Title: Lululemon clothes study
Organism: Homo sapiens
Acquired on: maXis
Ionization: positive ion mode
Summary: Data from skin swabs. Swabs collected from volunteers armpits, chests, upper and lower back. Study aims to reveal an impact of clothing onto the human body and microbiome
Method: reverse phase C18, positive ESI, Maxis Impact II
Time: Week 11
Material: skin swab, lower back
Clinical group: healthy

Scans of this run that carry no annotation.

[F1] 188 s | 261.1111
mass = 261.1103 intensity = 100; mass = 189.1228 intensity = 33; mass = 226.0089 intensity = 26; mass = 245.1266 intensity = 25; mass = 237.0809 intensity = 23; mass = 245.0643 intensity = 20; mass = 165.0960 intensity = 19; mass = 171.0988 intensity = 19; mass = 243.2346 intensity = 13; mass = 245.0424 intensity = 13; mass = 207.1367 intensity = 10

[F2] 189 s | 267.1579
mass = 267.1540 intensity = 100; mass = 115.0743 intensity = 26; mass = 205.1237 intensity = 22; mass = 234.7987 intensity = 20; mass = 249.0644 intensity = 17; mass = 105.0017 intensity = 15; mass = 207.0563 intensity = 15; mass = 231.1481 intensity = 15; mass = 209.1189 intensity = 13; mass = 144.1340 intensity = 12

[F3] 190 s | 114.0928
mass = 114.0918 intensity = 100; mass = 97.0645 intensity = 15; mass = 112.4281 intensity = 11; mass = 97.1548 intensity = 5

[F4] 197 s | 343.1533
mass = 163.0745 intensity = 100; mass = 181.0752 intensity = 33; mass = 123.0747 intensity = 25; mass = 309.2023 intensity = 23; mass = 324.1888 intensity = 23; mass = 173.1210 intensity = 21; mass = 295.0903 intensity = 21; mass = 289.1678 intensity = 20; mass = 209.0875 intensity = 16; mass = 212.9349 intensity = 14; mass = 339.0493 intensity = 10; mass = 161.9891 intensity = 9; mass = 182.0451 intensity = 5

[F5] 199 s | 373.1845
mass = 373.1853 intensity = 100; mass = 247.0890 intensity = 27; mass = 357.0262 intensity = 27; mass = 282.0502 intensity = 23; mass = 327.1310 intensity = 21; mass = 257.0992 intensity = 18; mass = 277.0988 intensity = 18; mass = 294.0823 intensity = 17; mass = 329.1671 intensity = 16; mass = 355.1735 intensity = 15; mass = 371.1613 intensity = 15; mass = 339.1158 intensity = 14; mass = 368.2665 intensity = 9; mass = 217.2138 intensity = 5

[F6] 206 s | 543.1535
mass = 333.0634 intensity = 100; mass = 334.0649 intensity = 34; mass = 233.0794 intensity = 32; mass = 337.1053 intensity = 31; mass = 514.7573 intensity = 19; mass = 527.1203 intensity = 18; mass = 463.0579 intensity = 18; mass = 335.0597 intensity = 17; mass = 507.4951 intensity = 17; mass = 313.1372 intensity = 17; mass = 173.0636 intensity = 16; mass = 261.0225 intensity = 15; mass = 239.1248 intensity = 14; mass = 350.0317 intensity = 13; mass = 505.1067 intensity = 13; mass = 509.9655 intensity = 13; mass = 385.0580 intensity = 13; mass = 498.2288 intensity = 13

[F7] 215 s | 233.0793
mass = 233.0787 intensity = 100; mass = 217.1463 intensity = 14; mass = 214.1488 intensity = 10; mass = 122.1047 intensity = 9; mass = 173.1370 intensity = 9; mass = 215.1262 intensity = 8; mass = 223.0938 intensity = 8; mass = 217.1052 intensity = 7

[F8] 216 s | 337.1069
mass = 337.1026 intensity = 100; mass = 190.9569 intensity = 11; mass = 193.1316 intensity = 10; mass = 249.0838 intensity = 10; mass = 321.2912 intensity = 9; mass = 176.0683 intensity = 9; mass = 223.0907 intensity = 7; mass = 335.1811 intensity = 7; mass = 212.1280 intensity = 5; mass = 277.8617 intensity = 4; mass = 213.0455 intensity = 2

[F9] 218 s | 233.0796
mass = 233.0805 intensity = 100; mass = 157.1246 intensity = 18; mass = 205.0988 intensity = 13; mass = 191.0590 intensity = 10; mass = 191.8223 intensity = 10; mass = 125.0981 intensity = 9; mass = 123.0816 intensity = 9; mass = 101.0605 intensity = 3

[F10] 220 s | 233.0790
mass = 233.0779 intensity = 100; mass = 83.0214 intensity = 12; mass = 197.1089 intensity = 12; mass = 125.1400 intensity = 10; mass = 217.1487 intensity = 10; mass = 199.0065 intensity = 10; mass = 199.1105 intensity = 9; mass = 206.0718 intensity = 6; mass = 121.0504 intensity = 5

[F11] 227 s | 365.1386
mass = 365.1389 intensity = 100; mass = 251.1251 intensity = 30; mass = 230.9130 intensity = 25; mass = 186.8353 intensity = 20; mass = 303.1609 intensity = 20; mass = 173.1477 intensity = 18; mass = 223.0673 intensity = 18; mass = 363.1562 intensity = 18

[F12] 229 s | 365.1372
mass = 365.1386 intensity = 100; mass = 165.0708 intensity = 31; mass = 253.1012 intensity = 30; mass = 180.1427 intensity = 26; mass = 177.0476 intensity = 25; mass = 345.9973 intensity = 25; mass = 347.2765 intensity = 23; mass = 233.0755 intensity = 22; mass = 349.2350 intensity = 18; mass = 241.0690 intensity = 17; mass = 173.1581 intensity = 15; mass = 133.0659 intensity = 13; mass = 229.0434 intensity = 13
